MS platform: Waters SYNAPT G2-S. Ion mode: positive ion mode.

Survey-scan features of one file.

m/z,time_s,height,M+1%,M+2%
317.151,638,5.8e2,-,-
159.113,639,7.8e2,-,-
156.065,640,5.6e2,-,-
758.220,640,4.3e2,-,-
605.277,642,1.8e3,61,-
284.331,642,1.1e3,-,-
369.249,643,2.0e3,24,-
185.129,643,4.6e2,-,-
484.276,644,8.2e2,35,-
334.338,645,1.1e3,-,-
242.642,645,9.6e2,38,-
253.154,645,4.5e2,-,-
328.015,647,4.2e2,-,-
759.222,647,4.1e2,-,-
361.365,649,9.6e2,25,-
755.341,649,7.1e2,70,-
300.155,651,5.0e2,-,-
305.303,652,2.3e3,-,-
505.234,654,4.1e2,45,-
255.105,655,6.8e2,-,-
283.128,655,5.1e2,-,-
227.111,656,5.4e2,-,-
299.149,657,1.5e3,-,-
459.200,657,6.7e2,-,-
255.133,657,5.2e2,-,-
825.881,658,4.9e2,75,-
312.981,658,4.2e2,-,-
673.230,658,4.2e2,-,-
578.265,661,5.1e2,93,-
250.093,663,6.9e2,-,-
355.154,665,4.9e2,-,-
144.101,667,5.6e2,-,-
138.055,667,4.8e2,-,-
758.216,670,4.5e2,-,-
310.168,672,4.7e2,-,-
317.151,673,9.0e2,18,-
684.197,674,4.2e2,-,-
288.228,675,9.7e2,-,-
846.309,675,9.7e2,-,-
381.149,676,5.5e2,-,-
468.075,677,5.1e2,-,-
759.218,677,4.5e2,-,-
443.719,680,4.1e2,-,-
667.226,682,7.5e2,-,-
846.306,683,2.0e3,30,8
227.111,685,5.7e2,-,-
313.140,685,4.9e2,-,-
471.217,686,1.7e3,21,-
279.092,688,6.0e2,-,-
210.112,690,5.8e2,-,-
126.055,695,1.6e3,-,-
283.126,695,4.5e2,-,-
325.159,698,1.0e3,-,-
793.376,700,6.0e2,97,-
381.146,700,4.6e2,37,-
127.057,711,4.9e2,-,-
801.871,712,5.0e2,-,-
261.051,712,4.2e2,-,-
115.760,714,4.1e2,-,-
182.192,719,5.3e2,-,-
182.155,719,5.3e2,-,-
115.307,719,4.2e2,-,-
182.142,720,7.1e2,-,-
182.600,720,6.5e2,-,-
115.263,720,5.9e2,-,-
115.497,720,4.8e2,-,-
182.731,720,4.2e2,-,-
115.277,721,8.1e2,-,-
115.336,721,4.3e2,-,-
182.055,721,4.2e2,-,-
115.352,722,8.9e2,-,-
115.640,722,6.5e2,-,-
182.091,722,5.8e2,-,-
115.445,722,4.3e2,-,-
115.400,723,9.9e2,-,-
115.898,723,8.7e2,-,-
182.077,723,6.7e2,-,-
115.286,723,6.2e2,-,-
115.238,723,6.0e2,-,-
182.550,723,5.8e2,-,-
182.082,724,8.5e2,-,-
182.069,724,7.4e2,-,-
182.960,724,5.5e2,-,-
115.632,724,5.5e2,-,-
182.170,725,1.3e3,37,-
115.436,725,9.6e2,-,-
182.218,725,8.9e2,-,-
115.273,725,6.9e2,-,-
182.777,725,6.7e2,-,-
115.823,725,6.5e2,-,-
182.247,725,6.4e2,-,-
182.146,725,6.3e2,-,-
182.586,725,5.5e2,-,-
182.838,725,4.8e2,-,-
181.989,725,4.3e2,-,-
115.267,726,7.9e2,-,-
115.874,726,7.3e2,-,-
115.227,726,7.0e2,-,-
115.250,726,6.4e2,-,-
182.062,726,6.2e2,-,-
